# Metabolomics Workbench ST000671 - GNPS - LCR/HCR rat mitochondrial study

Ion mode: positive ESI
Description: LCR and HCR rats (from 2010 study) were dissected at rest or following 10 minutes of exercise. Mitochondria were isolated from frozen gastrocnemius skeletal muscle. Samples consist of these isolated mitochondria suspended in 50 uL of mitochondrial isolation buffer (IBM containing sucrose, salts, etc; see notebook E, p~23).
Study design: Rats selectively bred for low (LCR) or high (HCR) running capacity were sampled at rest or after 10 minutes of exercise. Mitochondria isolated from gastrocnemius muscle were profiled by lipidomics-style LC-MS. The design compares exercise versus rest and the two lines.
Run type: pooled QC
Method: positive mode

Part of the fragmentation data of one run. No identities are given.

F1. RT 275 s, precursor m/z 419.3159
# high (above 30% of base peak)
149.0292, 275.1647
# mid (10-30%)
149.0224

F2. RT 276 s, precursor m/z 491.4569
# high (above 30% of base peak)
100.1122, 491.4604
# mid (10-30%)
101.1153
# low (below 10%)
83.0892, 392.2796, 418.3620, 474.3098

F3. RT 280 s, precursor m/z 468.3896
# high (above 30% of base peak)
283.1759, 468.3958
# mid (10-30%)
89.0624, 133.0841, 283.1631
# low (below 10%)
451.3608

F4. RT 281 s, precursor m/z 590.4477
# high (above 30% of base peak)
590.4543
# mid (10-30%)
590.4008, 590.4801
# low (below 10%)
590.3180, 590.3694

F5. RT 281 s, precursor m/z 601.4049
# high (above 30% of base peak)
416.2640, 601.3973
# low (below 10%)
322.2385, 436.9171

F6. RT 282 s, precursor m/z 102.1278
# high (above 30% of base peak)
102.1294
# mid (10-30%)
60.0471, 60.0841
# low (below 10%)
58.0716, 60.0905

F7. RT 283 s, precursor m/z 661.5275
# high (above 30% of base peak)
184.0746, 661.5217
# low (below 10%)
125.0011

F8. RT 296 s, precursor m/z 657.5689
# high (above 30% of base peak)
558.4589, 657.5754
# low (below 10%)
597.4242

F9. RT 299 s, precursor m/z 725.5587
# high (above 30% of base peak)
725.5498
# mid (10-30%)
184.0724, 335.1271
# low (below 10%)
86.0949, 413.2697

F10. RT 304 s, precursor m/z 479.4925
# high (above 30% of base peak)
88.1129, 479.4957
# mid (10-30%)
89.1181, 406.3925
# low (below 10%)
88.0744

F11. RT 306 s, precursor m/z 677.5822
# high (above 30% of base peak)
184.0731
# mid (10-30%)
185.0773, 186.0796
# low (below 10%)
659.5385

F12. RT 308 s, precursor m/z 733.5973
# high (above 30% of base peak)
675.5452, 733.5901
# mid (10-30%)
184.0726

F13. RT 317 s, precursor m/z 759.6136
# high (above 30% of base peak)
701.5586
# mid (10-30%)
184.0724, 759.6133

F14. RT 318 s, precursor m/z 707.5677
# high (above 30% of base peak)
707.5640
# mid (10-30%)
524.5135, 648.5040
# low (below 10%)
494.4955, 500.4863, 524.4965

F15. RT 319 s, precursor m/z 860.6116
# high (above 30% of base peak)
518.4968, 775.4794, 842.6138, 860.6203
# mid (10-30%)
262.2564, 413.2671, 802.5485, 842.5865
# low (below 10%)
413.2818, 500.4942, 723.5311, 800.5267

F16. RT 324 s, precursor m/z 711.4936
# high (above 30% of base peak)
528.4745, 652.4697

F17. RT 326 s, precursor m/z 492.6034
# high (above 30% of base peak)
102.1284
# mid (10-30%)
100.1145, 101.1131, 363.1754, 419.2460, 475.2960
# low (below 10%)
60.0813, 307.1096, 475.3209

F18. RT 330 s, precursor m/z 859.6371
# high (above 30% of base peak)
413.2684
# mid (10-30%)
283.0368, 859.6313
# low (below 10%)
469.3874, 767.4686, 799.4670

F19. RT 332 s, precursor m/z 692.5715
# high (above 30% of base peak)
184.0709, 692.5782
# mid (10-30%)
125.0026, 185.0740, 186.0744
# low (below 10%)
356.9761

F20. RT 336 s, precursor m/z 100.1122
# high (above 30% of base peak)
55.0583, 83.0876, 100.1140

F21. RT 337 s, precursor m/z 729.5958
# high (above 30% of base peak)
184.0708, 185.0781

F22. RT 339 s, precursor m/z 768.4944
# high (above 30% of base peak)
709.4240, 768.4983
# low (below 10%)
184.0680, 709.4030

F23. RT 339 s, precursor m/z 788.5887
# high (above 30% of base peak)
730.5371, 788.5848
# mid (10-30%)
184.0747

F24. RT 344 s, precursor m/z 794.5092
# high (above 30% of base peak)
794.5038
# mid (10-30%)
184.0734, 735.4355, 735.4632
# low (below 10%)
162.9470

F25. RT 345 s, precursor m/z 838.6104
# high (above 30% of base peak)
780.5570
# mid (10-30%)
184.0720, 838.6074
# low (below 10%)
653.5313

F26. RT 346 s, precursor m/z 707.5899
# high (above 30% of base peak)
707.5871
# mid (10-30%)
184.0733, 186.0768
# low (below 10%)
185.0757, 187.0805

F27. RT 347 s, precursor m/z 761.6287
# high (above 30% of base peak)
703.5750
# mid (10-30%)
184.0731, 761.6278

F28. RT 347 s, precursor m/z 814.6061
# high (above 30% of base peak)
756.5561, 814.6157
# mid (10-30%)
184.0732, 756.5294

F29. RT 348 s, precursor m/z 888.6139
# high (above 30% of base peak)
628.5399, 871.3837
# mid (10-30%)
627.5438, 830.5168, 830.5646, 830.5917
# low (below 10%)
184.0729, 888.6118

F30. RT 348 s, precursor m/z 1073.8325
# high (above 30% of base peak)
1073.8341
# mid (10-30%)
722.5471
# low (below 10%)
502.5104, 520.5082, 693.0238, 723.0676, 865.4714, 865.5359

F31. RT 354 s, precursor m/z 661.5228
# high (above 30% of base peak)
502.4987, 520.5079, 661.5176
# mid (10-30%)
264.2697, 600.4578, 643.5153
# low (below 10%)
97.1033, 280.2589

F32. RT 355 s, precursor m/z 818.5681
# high (above 30% of base peak)
818.5649
# mid (10-30%)
184.0736
# low (below 10%)
759.4339, 782.5681

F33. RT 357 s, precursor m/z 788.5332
# high (above 30% of base peak)
788.5375
# mid (10-30%)
184.0720, 647.5054
# low (below 10%)
263.2350, 599.4933, 603.5330, 605.5033

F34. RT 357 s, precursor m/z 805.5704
# high (above 30% of base peak)
622.4887, 746.4830
# mid (10-30%)
599.5097, 600.5111, 621.4784, 745.4787
# low (below 10%)
146.9823, 184.0779

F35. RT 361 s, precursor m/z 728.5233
# high (above 30% of base peak)
728.5339
# mid (10-30%)
545.4539, 669.4489
# low (below 10%)
146.9827, 184.0755, 522.5406, 523.4678, 544.4977, 545.5087, 668.4690, 668.5093, 669.5016

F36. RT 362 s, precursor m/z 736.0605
# high (above 30% of base peak)
552.5356, 676.5207, 676.5495, 736.0564
# mid (10-30%)
184.0709, 186.0763, 502.4881, 522.5157
# low (below 10%)
528.5005, 528.5297

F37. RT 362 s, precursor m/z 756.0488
# high (above 30% of base peak)
184.0740
# mid (10-30%)
572.4662, 696.4634, 756.0440
# low (below 10%)
550.4777, 696.4990

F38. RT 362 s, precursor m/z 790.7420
# high (above 30% of base peak)
184.0740, 732.5510
# mid (10-30%)
369.3517, 649.5166, 752.5831
# low (below 10%)
404.3865, 607.4727, 645.4837, 692.5104, 731.4669, 751.5630, 769.4894

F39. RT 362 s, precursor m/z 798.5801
# high (above 30% of base peak)
739.4615, 798.5837
# mid (10-30%)
184.0715, 391.2831, 391.3072, 766.5134, 789.5734
# low (below 10%)
408.3125, 740.5462, 780.5765

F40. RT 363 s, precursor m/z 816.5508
# high (above 30% of base peak)
816.5484
# mid (10-30%)
633.4810, 757.4823, 758.5663
# low (below 10%)
184.0737, 489.2331, 633.5195, 733.5665, 745.4630, 757.5638, 758.6044, 769.5018, 804.5344, 804.5676

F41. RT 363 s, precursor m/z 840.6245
# high (above 30% of base peak)
782.5670
# mid (10-30%)
184.0728, 840.6191

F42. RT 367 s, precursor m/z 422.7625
# high (above 30% of base peak)
367.1954, 422.7618

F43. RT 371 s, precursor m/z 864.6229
# high (above 30% of base peak)
806.5675
# mid (10-30%)
184.0739, 864.6339
# low (below 10%)
526.3326

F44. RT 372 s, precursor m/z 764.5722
# high (above 30% of base peak)
579.5346, 623.5035

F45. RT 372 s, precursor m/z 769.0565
# high (above 30% of base peak)
579.5343
# mid (10-30%)
580.5354
# low (below 10%)
751.5488

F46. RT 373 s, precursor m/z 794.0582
# high (above 30% of base peak)
184.0730, 782.5726
# mid (10-30%)
185.0773, 621.4691, 621.4990
# low (below 10%)
745.4828, 760.5645

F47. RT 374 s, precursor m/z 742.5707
# high (above 30% of base peak)
184.0743, 742.5683
# mid (10-30%)
601.5092
# low (below 10%)
601.4817

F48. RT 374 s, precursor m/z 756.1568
# high (above 30% of base peak)
184.0719
# mid (10-30%)
124.9929, 185.0724

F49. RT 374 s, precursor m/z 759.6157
# high (above 30% of base peak)
184.0732, 185.0761
# low (below 10%)
125.0001, 757.1542

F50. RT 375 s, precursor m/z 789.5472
# high (above 30% of base peak)
789.5436
# mid (10-30%)
478.3299, 502.3256, 661.4085
# low (below 10%)
184.0780, 661.4278

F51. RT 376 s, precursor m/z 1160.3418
# high (above 30% of base peak)
758.5811, 780.5535, 804.5538, 1160.3391
# mid (10-30%)
781.5458, 781.5786, 782.5627
# low (below 10%)
184.0753, 597.5032, 621.4956, 721.4679, 805.5336

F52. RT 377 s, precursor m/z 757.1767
# high (above 30% of base peak)
184.0733
# mid (10-30%)
185.0755

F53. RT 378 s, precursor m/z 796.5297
# high (above 30% of base peak)
796.5274
# mid (10-30%)
184.0727, 737.4375
# low (below 10%)
86.0960, 125.0014, 162.9537, 185.0784, 580.5219, 580.5462, 737.4658, 758.5490, 761.5716, 779.5823

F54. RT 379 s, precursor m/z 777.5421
# high (above 30% of base peak)
777.5438
# mid (10-30%)
478.3324, 502.3365
# low (below 10%)
185.0773, 478.2457, 502.3110, 575.5074, 605.5466, 637.4142, 649.4090, 649.4288, 649.9306, 664.2486, 664.2831, 758.5707

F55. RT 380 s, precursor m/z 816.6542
# high (above 30% of base peak)
758.5714
# mid (10-30%)
184.0736

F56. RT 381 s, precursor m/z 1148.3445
# high (above 30% of base peak)
758.5784, 780.5581, 1148.3300
# mid (10-30%)
184.0745, 758.5486, 784.5823
# low (below 10%)
597.4802, 781.5567

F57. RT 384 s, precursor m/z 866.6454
# high (above 30% of base peak)
808.5844
# mid (10-30%)
184.0724

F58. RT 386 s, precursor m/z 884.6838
# high (above 30% of base peak)
184.0733, 784.5729, 784.6041, 785.5900
# low (below 10%)
783.5707, 783.6008, 797.5998, 824.5316, 840.5526

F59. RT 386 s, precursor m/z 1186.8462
# high (above 30% of base peak)
780.5466, 784.5852, 806.5603, 807.5809, 1186.8497
# mid (10-30%)
184.0731, 748.5186, 758.5718, 759.5605, 804.5502, 807.5528, 808.5839, 830.5653, 831.5809
# low (below 10%)
781.5551, 785.5858, 785.6246, 809.5765

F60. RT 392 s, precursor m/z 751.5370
# high (above 30% of base peak)
751.5407
# mid (10-30%)
386.2792, 388.2885, 610.5198
# low (below 10%)
135.1189, 267.2867, 362.2920, 364.2558, 365.2673, 366.2677, 367.2715, 385.2783, 387.2808, 387.2932, 509.2933, 608.5221, 609.5427, 610.5588
